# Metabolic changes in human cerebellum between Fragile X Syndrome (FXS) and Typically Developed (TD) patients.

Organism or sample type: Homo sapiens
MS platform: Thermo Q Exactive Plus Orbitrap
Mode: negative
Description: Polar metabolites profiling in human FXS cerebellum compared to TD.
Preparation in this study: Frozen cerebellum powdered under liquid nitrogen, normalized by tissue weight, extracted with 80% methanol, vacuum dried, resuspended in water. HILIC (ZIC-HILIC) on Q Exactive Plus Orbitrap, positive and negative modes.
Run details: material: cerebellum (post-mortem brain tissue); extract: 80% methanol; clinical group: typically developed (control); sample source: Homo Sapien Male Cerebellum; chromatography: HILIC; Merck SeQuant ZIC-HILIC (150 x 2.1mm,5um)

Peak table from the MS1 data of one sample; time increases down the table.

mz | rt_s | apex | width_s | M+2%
515.983 | 589 | 2.9e4 | 14 | -
302.147 | 590 | 2.5e5 | 10 | -
494.001 | 590 | 7.4e4 | 13 | -
275.872 | 590 | 5.3e4 | 21 | -
96.972 | 590 | 5.1e4 | 9 | -
332.953 | 590 | 4.2e4 | 19 | -
283.228 | 590 | 3.2e4 | 7 | -
183.138 | 590 | 2.9e4 | 94 | -
261.129 | 591 | 3.5e4 | 12 | -
91.021 | 592 | 2.5e5 | 104 | -
107.035 | 592 | 2.1e5 | 6 | -
145.050 | 592 | 1.0e5 | 35 | -
163.062 | 592 | 7.2e4 | 6 | -
268.916 | 592 | 6.3e4 | 12 | -
400.124 | 592 | 3.5e4 | 11 | -
84.008 | 593 | 1.8e5 | 25 | -
232.939 | 593 | 1.5e5 | 13 | -
358.948 | 593 | 1.1e5 | 20 | -
387.010 | 593 | 5.9e4 | 10 | -
182.988 | 593 | 3.2e4 | 69 | -
287.029 | 595 | 4.4e4 | 10 | -
289.033 | 595 | 2.0e5 | 13 | -
445.054 | 595 | 1.6e5 | 10 | -
388.959 | 596 | 1.0e5 | 11 | -
250.856 | 596 | 7.7e4 | 38 | -
133.017 | 596 | 6.8e4 | 13 | -
501.228 | 596 | 3.0e4 | 10 | -
80.964 | 598 | 2.5e5 | 4 | -
372.118 | 598 | 9.0e4 | 10 | -
505.989 | 598 | 5.2e4 | 15 | -
348.843 | 598 | 3.3e4 | 35 | -
288.977 | 598 | 1.0e5 | 10 | -
259.141 | 599 | 5.9e4 | 12 | -
80.964 | 602 | 2.6e5 | 6 | -
336.888 | 602 | 5.2e4 | 37 | -
302.993 | 602 | 3.7e4 | 10 | -
84.008 | 603 | 1.8e5 | 16 | -
250.866 | 603 | 6.6e4 | 25 | -
560.141 | 603 | 6.5e4 | 10 | -
136.961 | 603 | 5.0e4 | 37 | -
